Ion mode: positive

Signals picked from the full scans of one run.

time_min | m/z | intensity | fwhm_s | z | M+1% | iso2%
13.04 | 649.343 | 1.3e1 | 4 | - | - | -
13.05 | 891.475 | 6.6e1 | 5 | - | - | -
13.05 | 742.406 | 2.9e1 | 5 | - | - | -
13.05 | 829.380 | 2.7e1 | 3 | - | - | -
13.05 | 855.438 | 2.3e1 | 4 | - | - | -
13.05 | 929.353 | 2.3e1 | 5 | - | - | -
13.05 | 903.385 | 2.1e1 | 4 | - | - | -
13.05 | 661.321 | 1.6e1 | 5 | - | - | -
13.06 | 588.327 | 3.7e1 | 9 | - | - | -
13.06 | 271.080 | 3.1e1 | 6 | - | - | -
13.06 | 303.685 | 1.6e1 | 3 | - | - | -
13.06 | 158.007 | 1.3e1 | 3 | - | - | -
13.07 | 145.956 | 1.5e1 | 5 | - | - | -
13.07 | 928.377 | 1.3e1 | 4 | - | - | -
13.07 | 141.992 | 2.1e1 | 5 | - | - | -
13.07 | 524.267 | 1.3e1 | 6 | - | - | -
13.09 | 110.022 | 2.6e1 | 22 | - | - | -
13.09 | 457.200 | 2.5e1 | 5 | - | - | -
13.09 | 839.446 | 2.0e1 | 4 | - | - | -
13.09 | 154.973 | 1.8e1 | 6 | - | - | -
13.09 | 617.387 | 1.3e1 | 5 | - | - | -
13.10 | 158.960 | 2.6e1 | 3 | - | - | -
13.11 | 184.987 | 4.8e1 | 17 | - | - | -
13.11 | 143.961 | 4.0e1 | 8 | - | - | -
13.12 | 184.984 | 5.4e1 | 10 | - | - | -
13.12 | 182.966 | 3.3e1 | 11 | - | - | -
13.12 | 659.306 | 3.3e1 | 4 | - | - | -
13.12 | 158.966 | 2.5e1 | 17 | - | - | -
13.12 | 340.340 | 2.2e1 | 5 | - | - | -
13.12 | 898.396 | 1.3e1 | 4 | - | - | -
13.12 | 713.432 | 2.5e1 | 3 | - | - | -
13.12 | 340.346 | 2.3e1 | 5 | - | - | -
13.12 | 749.362 | 1.8e1 | 5 | - | - | -
13.12 | 660.323 | 1.4e1 | 5 | - | - | -
13.13 | 747.373 | 5.7e1 | 4 | - | - | -
13.13 | 186.972 | 3.2e1 | 3 | - | - | -
13.13 | 271.185 | 2.7e1 | 5 | - | - | -
13.13 | 447.200 | 1.5e1 | 4 | - | - | -
13.14 | 891.477 | 5.5e1 | 3 | - | - | -
13.14 | 550.375 | 3.9e1 | 4 | - | - | -
